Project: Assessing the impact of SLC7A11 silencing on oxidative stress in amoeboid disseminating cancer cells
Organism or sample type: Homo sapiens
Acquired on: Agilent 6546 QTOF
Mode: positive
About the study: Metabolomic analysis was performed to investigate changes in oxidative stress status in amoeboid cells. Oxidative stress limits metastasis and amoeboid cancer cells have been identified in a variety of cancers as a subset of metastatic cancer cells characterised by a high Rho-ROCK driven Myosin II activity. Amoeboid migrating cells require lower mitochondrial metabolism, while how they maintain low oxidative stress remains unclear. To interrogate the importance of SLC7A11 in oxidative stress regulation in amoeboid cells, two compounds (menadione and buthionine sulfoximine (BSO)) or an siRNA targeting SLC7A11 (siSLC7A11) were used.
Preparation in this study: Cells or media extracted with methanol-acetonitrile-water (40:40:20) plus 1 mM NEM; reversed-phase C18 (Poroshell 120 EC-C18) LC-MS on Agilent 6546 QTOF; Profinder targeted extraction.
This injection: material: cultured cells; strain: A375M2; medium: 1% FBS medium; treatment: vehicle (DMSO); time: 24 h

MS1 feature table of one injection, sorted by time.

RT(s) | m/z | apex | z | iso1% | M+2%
429 | 109.075 | 7.0e3 | - | - | -
429 | 549.145 | 5.3e3 | - | - | -
429 | 502.981 | 5.0e3 | - | - | -
430 | 193.096 | 3.0e4 | - | - | -
430 | 257.055 | 1.4e4 | - | - | -
430 | 375.198 | 1.3e4 | - | - | -
430 | 160.059 | 1.3e4 | - | - | -
430 | 113.070 | 1.1e4 | - | - | -
430 | 123.078 | 7.9e3 | - | - | -
430 | 159.075 | 6.7e3 | - | - | -
430 | 318.963 | 6.1e3 | - | - | -
431 | 328.196 | 3.1e4 | - | - | -
431 | 109.004 | 1.8e4 | - | - | -
431 | 311.152 | 1.8e4 | 1 | 25 | -
431 | 313.221 | 1.2e4 | 1 | 18 | -
431 | 401.212 | 9.2e3 | - | - | -
431 | 124.086 | 8.0e3 | - | - | -
431 | 366.076 | 7.3e3 | - | - | -
431 | 371.227 | 6.1e3 | - | - | -
431 | 418.877 | 5.8e3 | - | - | -
431 | 253.048 | 5.8e3 | - | - | -
432 | 377.123 | 9.4e3 | - | - | -
432 | 672.931 | 6.7e3 | - | - | -
432 | 283.068 | 4.9e3 | - | - | -
433 | 481.002 | 1.7e4 | 1 | 20 | -
433 | 496.969 | 1.3e4 | - | - | -
433 | 182.056 | 9.4e3 | - | - | -
433 | 725.102 | 8.5e3 | 1 | 34 | -
433 | 502.986 | 6.3e3 | - | - | -
433 | 114.090 | 5.6e3 | - | - | -
433 | 458.231 | 4.8e3 | - | - | -
433 | 212.088 | 4.8e3 | - | - | -
434 | 239.032 | 2.2e4 | - | - | -
434 | 256.164 | 2.0e4 | 1 | 17 | -
434 | 634.984 | 2.0e4 | 1 | 21 | -
434 | 139.086 | 1.8e4 | - | - | -
434 | 703.125 | 1.7e4 | 1 | 23 | -
434 | 278.145 | 1.6e4 | - | - | -
434 | 443.044 | 1.3e4 | 1 | 30 | -
434 | 414.995 | 1.2e4 | - | - | -
